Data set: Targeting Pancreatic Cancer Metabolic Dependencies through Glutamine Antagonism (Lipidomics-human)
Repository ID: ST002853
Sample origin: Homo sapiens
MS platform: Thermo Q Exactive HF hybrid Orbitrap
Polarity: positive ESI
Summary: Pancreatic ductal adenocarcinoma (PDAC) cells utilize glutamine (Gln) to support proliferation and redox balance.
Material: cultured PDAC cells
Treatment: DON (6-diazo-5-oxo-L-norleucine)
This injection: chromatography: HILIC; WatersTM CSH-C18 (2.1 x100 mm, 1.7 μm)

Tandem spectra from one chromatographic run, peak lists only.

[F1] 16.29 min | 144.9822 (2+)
(121.9665 999); (121.5378 426); (121.5167 784); (121.4947 560); (121.4673 768); (77.7729 437); (77.7636 386); (77.7437 787)
(77.7304 335); (62.9298 654)

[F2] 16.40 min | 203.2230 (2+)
(203.2235 205); (129.1388 999); (121.5220 111); (121.5070 99); (121.4977 156); (121.4791 100); (112.1125 669); (84.0814 366)
(77.7708 106); (70.0659 110)

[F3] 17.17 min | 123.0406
(121.5364 702); (121.5169 808); (121.5055 589); (121.4861 618); (121.4724 999); (100.0247 615); (77.7779 692); (77.7625 621)
(77.7452 627); (77.7327 639)

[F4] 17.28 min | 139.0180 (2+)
(121.5335 420); (121.5112 999); (121.4894 718); (121.4733 398); (121.4624 589); (121.4471 409); (77.7672 356); (77.7618 537)
(77.7419 811); (77.7285 375)

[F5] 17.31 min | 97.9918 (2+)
(77.7861 14); (77.7756 43); (77.7661 65); (77.7556 28); (77.7509 16); (77.7435 63); (77.7312 37); (77.7185 14)
(74.9761 15); (56.9656 999)

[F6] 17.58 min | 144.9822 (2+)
(121.9665 999); (121.5388 515); (121.5135 879); (121.4676 691); (121.4480 471); (77.7795 491); (77.7671 850); (77.7431 579)
(77.7331 519); (62.9298 314)

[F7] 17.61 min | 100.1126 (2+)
(100.1127 201); (83.0862 999); (77.7781 282); (77.7692 553); (77.7596 156); (77.7475 382); (77.7420 197); (77.7349 201)
(77.7228 187); (55.0550 785)

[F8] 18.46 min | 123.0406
(118.0356 582); (100.0249 999); (54.0093 313); (53.9927 298); (53.9900 380)

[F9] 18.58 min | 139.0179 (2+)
(121.5339 348); (121.5106 839); (121.4878 527); (121.4692 999); (121.4424 403); (77.7795 442); (77.7681 646); (77.7627 365)
(77.7416 748); (77.7328 472)

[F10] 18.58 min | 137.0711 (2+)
(137.0712 999); (121.5218 151); (121.5109 89); (121.4989 139); (121.4720 249); (94.0657 259); (77.7774 118); (77.7663 165)
(77.7464 163); (77.7323 122)

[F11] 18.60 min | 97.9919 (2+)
(93.4747 15); (77.7797 34); (77.7718 37); (77.7673 66); (77.7590 21); (77.7541 17); (77.7484 20); (77.7430 55)
(77.7330 35); (56.9656 999)

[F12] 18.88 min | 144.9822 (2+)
(121.9662 999); (121.5360 403); (121.5158 996); (121.4952 723); (121.4689 855); (77.7659 784); (77.7473 337); (77.7420 495)
(77.7343 466); (62.9298 595)

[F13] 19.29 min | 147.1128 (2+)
(121.5328 414); (121.5118 999); (121.4903 768); (121.4640 746); (77.7781 379); (77.7673 352); (77.7619 516); (77.7430 849)
(77.7344 319); (77.7293 460)

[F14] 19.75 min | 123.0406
(121.5383 386); (121.5199 999); (121.5026 545); (121.4908 660); (121.4789 567); (121.4680 533); (100.0247 540); (77.7792 622)
(77.7704 729); (77.7435 699)

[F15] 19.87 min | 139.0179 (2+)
(121.5128 999); (121.4911 659); (121.4732 555); (121.4623 373); (121.4450 397); (77.7800 342); (77.7749 453); (77.7628 612)
(77.7420 756); (77.7331 385)

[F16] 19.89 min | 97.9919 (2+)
(77.7783 27); (77.7733 44); (77.7645 49); (77.7550 17); (77.7429 71); (77.7390 23); (77.7324 43); (77.7207 17)
(63.8885 14); (56.9656 999)

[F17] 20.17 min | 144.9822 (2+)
(121.9665 999); (121.5178 609); (121.4942 602); (121.4653 582); (121.4480 393); (77.7770 526); (77.7655 635); (77.7443 666)
(77.7299 334); (62.9299 427)

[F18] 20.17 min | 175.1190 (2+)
(175.1189 834); (121.5110 423); (121.4875 337); (121.4696 262); (116.0709 433); (77.7756 227); (77.7639 414); (77.7426 231)
(70.0658 999); (60.0564 368)

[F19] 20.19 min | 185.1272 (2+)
(185.1271 999); (167.1039 159); (122.0844 424); (121.5131 280); (121.4853 193); (121.4636 211); (77.7660 208); (77.7407 252)
(75.0763 953); (64.0509 407)

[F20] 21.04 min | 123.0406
(118.0356 532); (104.0450 347); (100.0247 999); (53.9813 441)

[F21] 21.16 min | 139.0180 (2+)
(121.5296 462); (121.5145 477); (121.5041 999); (121.4702 479); (121.4594 940); (121.4413 548); (77.7724 528); (77.7648 521)
(77.7421 522); (77.7268 618)

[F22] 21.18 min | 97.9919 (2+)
(93.4768 15); (77.7823 16); (77.7782 25); (77.7730 25); (77.7644 67); (77.7540 17); (77.7416 66); (77.7303 42)
(77.7181 30); (56.9656 999)

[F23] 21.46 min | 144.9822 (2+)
(121.9661 999); (121.5254 325); (121.5086 944); (121.4880 654); (121.4648 931); (121.4408 343); (77.7756 462); (77.7605 556)
(77.7383 641); (62.9298 449)

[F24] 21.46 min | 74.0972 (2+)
(77.7958 37); (77.7729 73); (77.7648 166); (77.7592 117); (77.7509 79); (77.7397 191); (77.7290 97); (77.7181 46)
(74.0972 999); (57.0456 118)

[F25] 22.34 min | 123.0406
(118.0349 587); (100.0248 999); (54.0004 319); (53.9868 341)

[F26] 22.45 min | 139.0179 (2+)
(121.5051 964); (121.4946 324); (121.4855 815); (121.4602 999); (121.4460 312); (77.7761 311); (77.7703 360); (77.7605 899)
(77.7377 728); (77.7306 370)

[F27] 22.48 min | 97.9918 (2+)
(77.7748 44); (77.7638 66); (77.7588 22); (77.7526 32); (77.7480 14); (77.7438 19); (77.7385 66); (77.7304 25)
(56.9656 999); (54.0005 13)

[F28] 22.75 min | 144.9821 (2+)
(121.9663 999); (121.5074 907); (121.4812 464); (121.4702 436); (121.4587 612); (77.7711 426); (77.7631 699); (77.7433 326)
(77.7377 731); (77.7269 425)

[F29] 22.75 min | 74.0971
(74.0972 999); (69.9817 27); (63.9913 31); (57.0455 33); (54.0057 33)

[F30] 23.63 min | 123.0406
(118.0356 999); (107.0309 485); (100.0248 527)

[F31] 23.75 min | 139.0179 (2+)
(121.5302 480); (121.5026 906); (121.4861 687); (121.4638 999); (121.4419 528); (77.7705 513); (77.7623 805); (77.7568 385)
(77.7365 703); (77.7255 463)

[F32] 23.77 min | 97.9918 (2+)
(86.9594 19); (77.7701 47); (77.7639 25); (77.7588 71); (77.7543 18); (77.7385 73); (77.7332 26); (77.7240 31)
(77.7149 28); (56.9656 999)

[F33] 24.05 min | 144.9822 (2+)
(121.9663 997); (121.5071 999); (121.4835 853); (121.4652 898); (77.7732 454); (77.7658 519); (77.7613 957); (77.7398 711)
(77.7253 454); (62.9299 445)

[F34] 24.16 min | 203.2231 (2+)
(203.2233 160); (129.1388 999); (121.5087 88); (121.4848 68); (121.4376 60); (112.1124 702); (84.0814 343); (77.7365 78)
(77.7276 57); (58.0659 65)

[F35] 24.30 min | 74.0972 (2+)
(77.7747 69); (77.7695 82); (77.7612 207); (77.7495 39); (77.7388 193); (77.7281 122); (77.7177 55); (77.7065 40)
(74.0972 999); (57.0457 53)

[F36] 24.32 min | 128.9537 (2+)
(128.9536 973); (121.5035 999); (121.4862 629); (121.4611 903); (121.4402 534); (112.1123 419); (84.0814 443); (77.7598 919)
(77.7390 766); (77.7274 537)

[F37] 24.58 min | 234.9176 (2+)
(212.6411 33); (128.9536 999); (121.5316 33); (121.5129 46); (121.5024 38); (121.4824 46); (121.4579 53); (77.7599 55)
(77.7375 59); (77.7253 31)

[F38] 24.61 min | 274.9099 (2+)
(274.9096 86); (234.9179 93); (128.9537 999); (121.5045 90); (121.4822 68); (121.4586 96); (77.7580 54); (77.7352 47)
(77.7281 35); (62.9826 36)

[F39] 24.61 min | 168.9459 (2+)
(128.9538 999); (121.5231 153); (121.5034 424); (121.4836 384); (121.4582 361); (121.4440 158); (77.7722 289); (77.7623 358)
(77.7393 356); (77.7266 222)

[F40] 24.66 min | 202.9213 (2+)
(129.1387 944); (128.9536 999); (121.5078 112); (121.4826 111); (121.4602 136); (112.1124 628); (84.0815 343); (77.7615 100)
(77.7373 126); (77.7262 84)

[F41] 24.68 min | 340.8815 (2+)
(358.8924 79); (340.8820 412); (234.9179 119); (210.7704 35); (128.9537 999); (121.5050 56); (121.4607 46); (77.7715 33)
(77.7591 41); (77.7365 45)

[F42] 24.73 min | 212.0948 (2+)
(212.0950 999); (121.4997 63); (121.4840 84); (121.4624 78); (77.7617 64); (77.7564 43); (77.7478 41); (77.7365 83)
(77.7263 48); (58.0660 50)

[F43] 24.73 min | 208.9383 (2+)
(128.9536 999); (121.5001 80); (121.4824 111); (121.4609 139); (121.4379 61); (77.7719 77); (77.7576 67); (77.7488 53)
(77.7377 111); (77.7257 58)

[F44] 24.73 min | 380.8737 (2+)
(398.8852 75); (380.8742 611); (340.8821 368); (234.9178 98); (211.0742 84); (128.9536 999); (121.5074 84); (121.4597 113)
(77.7600 95); (77.7357 86)

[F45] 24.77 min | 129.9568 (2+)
(129.9571 999); (121.5270 404); (121.5069 888); (121.4863 538); (121.4606 975); (77.7689 474); (77.7587 806); (77.7406 330)
(77.7350 599); (77.7277 387)

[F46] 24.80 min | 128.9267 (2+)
(121.5233 186); (121.5079 222); (121.4973 151); (121.4815 296); (121.4620 359); (121.4513 138); (77.7604 338); (77.7365 320)
(77.7263 182); (62.9825 999)

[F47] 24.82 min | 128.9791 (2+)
(121.5233 188); (121.4987 226); (121.4849 238); (121.4652 203); (121.4539 171); (77.7729 169); (77.7596 318); (77.7371 315)
(77.7273 169); (62.9826 999)

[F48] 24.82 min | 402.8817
(340.8794 826); (330.1581 216); (210.0999 426); (210.0755 896); (191.1474 199); (128.9533 999); (127.9069 206); (65.9307 237)
(53.9866 228); (53.9791 190)

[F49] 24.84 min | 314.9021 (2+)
(314.9016 296); (274.9101 498); (234.9179 211); (209.4471 140); (128.9537 999); (121.5084 190); (121.4869 135); (121.4600 173)
(77.7594 143); (77.7404 111)

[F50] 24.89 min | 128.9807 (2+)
(121.5062 353); (121.4782 236); (121.4562 325); (121.4347 157); (77.7698 216); (77.7617 178); (77.7366 297); (77.7248 201)
(62.9825 999); (61.9746 144)

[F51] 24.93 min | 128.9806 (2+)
(121.5306 127); (121.5077 304); (121.4840 271); (121.4658 203); (121.4372 159); (77.7736 141); (77.7610 267); (77.7498 132)
(77.7402 207); (62.9826 999)

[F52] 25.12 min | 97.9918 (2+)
(77.7745 64); (77.7692 50); (77.7615 166); (77.7532 40); (77.7484 41); (77.7375 188); (77.7272 104); (77.7164 49)
(77.7120 34); (56.9656 999)

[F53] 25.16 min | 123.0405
(121.5263 466); (121.5106 439); (121.4997 529); (121.4820 723); (121.4602 999); (121.4392 508); (77.7727 469); (77.7588 865)
(77.7392 646); (77.7339 371)

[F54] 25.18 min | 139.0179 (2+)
(121.5231 508); (121.5068 863); (121.4901 639); (121.4788 780); (121.4563 849); (121.4350 450); (77.7641 448); (77.7597 999)
(77.7392 703); (77.7337 383)

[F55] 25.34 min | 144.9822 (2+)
(121.9664 705); (121.5035 946); (121.4773 644); (121.4580 999); (121.4374 401); (77.7601 702); (77.7546 334); (77.7365 784)
(77.7261 338); (62.9299 388)

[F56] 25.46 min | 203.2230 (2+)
(203.2227 180); (129.1387 999); (121.5068 70); (121.4775 61); (121.4544 56); (112.1124 604); (84.0814 353); (77.7619 54)
(77.7349 67); (58.0658 67)

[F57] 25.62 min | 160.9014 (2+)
(160.9015 999); (121.5092 392); (121.4984 443); (121.4874 348); (121.4770 319); (121.4599 810); (77.7694 568); (77.7597 773)
(77.7395 437); (77.7258 528)

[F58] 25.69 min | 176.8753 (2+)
(176.8754 999); (121.5235 138); (121.4960 151); (121.4795 241); (121.4572 277); (121.4349 139); (77.7706 190); (77.7564 196)
(77.7365 222); (77.7253 163)

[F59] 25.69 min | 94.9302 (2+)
(94.9303 999); (77.7811 181); (77.7678 268); (77.7599 703); (77.7547 273); (77.7463 219); (77.7358 738); (77.7248 412)
(77.7139 187); (77.7068 176)

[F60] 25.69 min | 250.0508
(250.0511 999); (160.9666 643); (65.0817 80); (53.9855 128)

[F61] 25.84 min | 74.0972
(74.0972 999); (57.0456 43); (56.0938 36)

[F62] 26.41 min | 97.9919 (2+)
(77.7703 46); (77.7659 26); (77.7592 69); (77.7544 28); (77.7484 23); (77.7393 48); (77.7251 49); (77.7161 20)
(56.9656 999); (54.0025 20)

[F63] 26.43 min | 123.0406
(121.5117 918); (121.5004 936); (121.4803 889); (121.4661 812); (100.0247 720); (77.7732 949); (77.7632 999); (77.7579 589)
(77.7399 868); (77.7272 972)

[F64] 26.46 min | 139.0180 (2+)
(121.5265 469); (121.5011 999); (121.4764 362); (121.4559 769); (121.4364 481); (77.7729 441); (77.7595 994); (77.7551 344)
(77.7368 857); (77.7269 426)

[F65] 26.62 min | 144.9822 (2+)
(121.9664 773); (121.5045 999); (121.4842 679); (121.4739 379); (121.4586 762); (121.4492 565); (77.7648 447); (77.7583 583)
(77.7412 442); (77.7353 390)

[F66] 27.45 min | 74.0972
(74.0972 999); (71.0826 51)

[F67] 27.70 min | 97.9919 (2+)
(77.7748 26); (77.7633 29); (77.7573 41); (77.7558 37); (77.7511 27); (77.7420 27); (77.7365 51); (77.7327 26)
(77.7275 34); (56.9656 999)

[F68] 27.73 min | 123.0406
(118.0352 526); (100.0246 999); (54.0046 391)

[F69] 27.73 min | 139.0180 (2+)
(121.4980 962); (121.4848 443); (121.4740 484); (121.4552 999); (121.4372 526); (77.7693 756); (77.7625 435); (77.7571 935)
(77.7356 970); (77.7257 595)

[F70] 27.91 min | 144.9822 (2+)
(121.9664 619); (121.5091 999); (121.4988 470); (121.4846 913); (121.4668 702); (121.4380 454); (77.7626 849); (77.7574 432)
(77.7409 759); (62.9299 437)

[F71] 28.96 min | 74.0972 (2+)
(77.7731 82); (77.7668 123); (77.7568 157); (77.7423 65); (77.7377 156); (77.7292 80); (77.7240 113); (77.7158 73)
(74.0972 999); (57.0457 76)

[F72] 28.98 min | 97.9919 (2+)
(77.7916 21); (77.7734 22); (77.7686 50); (77.7575 68); (77.7470 26); (77.7381 56); (77.7293 19); (77.7242 45)
(77.7160 16); (56.9656 999)

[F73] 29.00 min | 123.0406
(121.5266 505); (121.4964 856); (121.4771 669); (121.4622 466); (121.4519 645); (100.0247 572); (77.7693 689); (77.7596 999)
(77.7365 945); (77.7240 602)

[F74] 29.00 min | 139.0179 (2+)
(121.5206 259); (121.5032 999); (121.4833 503); (121.4600 933); (121.4366 445); (77.7690 555); (77.7593 832); (77.7385 519)
(77.7331 227); (77.7268 419)

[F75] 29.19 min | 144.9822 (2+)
(121.9667 914); (121.5270 519); (121.5009 999); (121.4865 549); (121.4654 677); (121.4544 592); (77.7705 759); (77.7572 680)
(77.7388 823); (62.9299 501)
